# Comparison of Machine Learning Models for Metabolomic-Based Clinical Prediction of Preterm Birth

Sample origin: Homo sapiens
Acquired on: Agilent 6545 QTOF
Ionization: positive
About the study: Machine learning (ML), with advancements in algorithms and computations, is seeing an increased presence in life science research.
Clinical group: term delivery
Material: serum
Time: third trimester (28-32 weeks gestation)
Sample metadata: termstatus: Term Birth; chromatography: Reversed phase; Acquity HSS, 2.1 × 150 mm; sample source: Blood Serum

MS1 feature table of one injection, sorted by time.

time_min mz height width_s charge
6.22 477.265 5.4e2 11 -
6.23 312.177 8.3e2 3 -
6.23 361.217 6.3e2 3 -
6.23 700.388 6.3e2 3 -
6.23 369.670 5.2e2 3 -
6.23 233.114 9.5e2 18 -
6.23 596.367 7.9e2 9 -
6.24 302.231 5.9e2 3 -
6.25 236.128 6.9e2 4 -
6.26 595.364 3.3e3 7 -
6.26 305.134 1.5e3 4 -
6.26 341.191 7.2e2 3 -
6.27 221.114 3.0e3 5 1
6.27 237.109 1.8e3 4 -
6.27 521.291 6.4e2 10 -
6.27 180.048 2.2e3 4 -
6.29 144.138 3.5e3 3 1
6.30 355.171 8.9e2 4 -
6.30 141.091 5.7e2 5 -
6.30 639.390 2.1e3 8 1
6.30 205.083 1.6e3 4 -
6.31 249.109 1.1e3 8 -
6.32 303.119 3.4e3 4 1
6.32 281.135 1.3e3 7 -
6.32 255.120 3.0e3 3 1
6.32 291.119 1.6e3 3 -
6.32 285.166 7.4e2 4 -
6.32 227.126 5.6e2 7 -
6.33 179.104 5.7e2 10 -
6.33 247.093 1.1e3 4 -
6.33 223.094 8.6e2 4 -
6.34 341.155 2.7e3 3 1
6.34 499.249 1.9e3 4 1
6.34 326.981 8.3e2 4 -
6.34 302.031 5.9e2 4 -
6.34 565.317 5.7e2 10 -
6.34 133.065 5.5e2 3 -
6.35 261.109 1.6e3 5 1
6.35 339.176 1.0e3 5 -
6.35 149.059 8.3e2 6 -
6.35 177.007 6.1e2 60 -
6.36 363.215 1.2e3 4 1
6.36 139.112 4.9e2 3 -
6.37 683.416 1.2e3 8 1
6.37 353.202 1.0e3 10 -
6.37 208.074 2.1e3 4 2
6.38 399.176 1.5e3 3 -
6.38 727.442 5.3e2 10 -
6.38 209.115 2.0e3 5 -
6.38 299.145 6.4e2 5 -
6.38 323.145 5.8e2 20 -
6.39 222.146 2.2e3 9 -
6.39 252.156 1.0e3 3 -
6.40 235.094 1.2e3 4 -
6.40 375.216 1.2e3 8 2
6.40 190.086 6.8e2 4 -
6.40 134.072 5.6e2 2 -
6.41 197.115 9.2e2 5 -
6.41 113.560 8.9e2 4 -
6.41 609.343 5.4e2 9 -
6.42 279.119 5.5e2 11 -
6.43 389.249 1.1e3 6 -
6.43 239.125 8.2e2 5 -
6.44 252.122 1.4e3 4 -
6.44 285.130 5.9e2 4 -
6.45 134.097 2.5e3 4 -
6.45 293.135 2.0e3 5 1
6.45 243.156 1.1e3 4 -
6.45 277.140 8.3e2 29 -
6.46 122.096 1.3e3 5 -
6.46 397.229 1.3e3 7 -
6.47 207.098 4.8e2 2 -
6.48 195.098 1.8e3 4 -
6.48 433.275 1.5e3 7 1
6.48 309.130 5.2e2 6 -
6.48 495.218 4.9e2 3 -
6.49 246.242 2.4e3 4 1
6.49 340.208 6.2e2 3 -
6.49 367.135 3.4e3 4 1
6.49 268.224 5.5e2 4 -
6.50 241.104 5.2e2 4 -
6.51 419.242 9.7e2 8 -
6.52 356.205 5.0e2 3 -
6.52 216.195 8.0e2 3 -
6.53 302.031 9.0e2 3 -
6.53 314.231 7.3e2 6 -
6.53 304.028 5.3e2 4 -
6.53 478.305 4.9e2 9 -
6.53 192.107 7.2e2 15 -
6.54 441.255 6.8e2 9 -
6.54 477.302 2.4e3 9 -
6.54 287.182 9.0e2 10 -
6.55 219.174 1.0e3 4 -
6.55 463.268 7.4e2 7 2
6.56 280.187 1.0e3 5 -
6.57 347.228 6.1e2 4 -
6.57 235.094 5.9e2 5 -
6.57 275.124 4.9e2 5 -
6.57 291.119 1.5e3 4 -
6.58 521.327 2.7e3 10 -
6.58 237.145 2.2e3 7 -
6.58 121.088 2.0e3 4 -
6.59 122.096 1.1e3 6 -
6.59 107.086 6.1e2 19 -
6.59 205.122 5.6e2 4 -
6.59 522.330 7.0e2 10 -
6.60 267.120 1.7e3 5 -
6.60 263.124 1.2e3 7 -
6.60 566.357 8.7e2 8 -
6.61 295.150 2.3e3 5 -
6.62 256.159 8.1e2 6 -
6.62 150.062 6.4e2 5 -
6.62 233.114 3.5e3 4 -
6.62 193.119 2.7e3 7 -
6.62 261.169 2.2e3 3 1
6.62 243.158 2.0e3 4 1
6.62 170.575 1.4e3 4 -
6.63 565.354 3.4e3 9 -
6.63 331.208 2.0e3 7 -
6.63 299.116 4.8e2 4 -
6.63 305.133 1.7e3 4 -
6.64 214.143 8.3e2 4 -
6.64 352.172 1.7e3 3 -
6.65 609.380 3.0e3 8 -
6.65 285.129 6.4e2 4 -
6.65 257.135 5.3e2 12 -
6.66 281.135 1.0e3 5 -
6.67 101.950 1.3e3 56 -
6.67 269.114 5.3e2 4 -
6.67 195.099 5.3e2 6 -
6.67 241.176 8.6e2 3 -
6.67 610.383 8.2e2 8 -
6.68 653.406 2.6e3 9 -
6.68 227.125 6.6e2 4 -
6.68 231.098 6.0e2 4 -
6.69 331.150 8.2e2 5 -
6.69 313.161 6.4e2 7 -
6.69 311.145 7.2e2 12 -
6.70 285.166 1.2e3 9 -
6.70 654.409 7.0e2 9 -
6.70 170.154 1.3e3 4 -
6.71 183.101 8.1e2 13 -
6.71 375.233 1.6e3 8 1
6.71 360.211 1.6e3 9 -
6.72 223.130 5.2e2 7 -
6.73 122.964 5.9e2 73 -
6.73 263.161 8.6e2 3 -
6.74 697.432 1.4e3 9 -
6.75 382.223 2.0e3 9 -
6.75 327.176 2.0e3 6 -
6.75 208.133 8.0e2 6 -
6.75 301.161 7.8e2 6 -
6.75 207.098 6.5e2 5 -
6.75 698.436 5.1e2 9 -
6.76 406.218 1.3e3 9 -
6.76 340.210 1.3e3 4 -
6.76 269.171 8.3e2 4 -
6.76 741.458 7.6e2 9 -
6.78 261.108 1.0e3 4 -
6.78 419.259 9.5e2 6 -
6.78 61.007 8.9e2 78 -
6.78 382.725 8.0e2 10 -
6.78 404.738 7.9e2 8 -
6.78 199.132 7.1e2 3 -
6.78 148.562 7.1e2 4 -
6.78 239.124 5.1e2 4 -
6.78 323.182 1.2e3 4 -
6.78 247.129 7.7e2 6 -
6.78 360.712 5.8e2 9 -
6.79 237.145 2.6e3 4 -
6.79 237.109 1.6e3 5 -
6.79 329.192 1.1e3 7 -
6.79 404.236 1.7e3 9 -
6.79 128.951 1.2e3 89 -
6.79 334.236 9.1e2 3 -
6.79 158.153 6.4e2 6 -
6.80 274.182 5.6e2 3 -
6.81 193.119 2.7e3 4 1
6.81 426.752 7.6e2 8 -
6.81 123.080 7.2e2 15 -
6.82 210.146 1.2e3 4 -
6.83 339.176 9.9e2 5 -
6.83 345.187 6.3e2 6 -
6.83 217.081 5.1e2 3 -
6.84 277.104 2.4e3 3 1
6.84 426.249 1.6e3 8 -
6.84 292.189 1.2e3 5 -
6.84 211.596 8.4e2 5 -
6.85 463.285 5.1e2 7 -
6.85 448.263 1.3e3 8 2
6.85 164.077 6.6e2 4 -
6.85 407.204 5.2e2 5 -
6.86 271.189 6.2e2 3 -
6.86 219.174 9.7e2 4 -
6.86 777.691 5.2e2 3 -
6.87 327.176 2.6e3 7 1
6.87 470.276 1.1e3 9 -
6.88 315.177 6.6e2 5 -
6.89 205.120 1.1e3 7 -
6.89 389.213 8.8e2 6 -
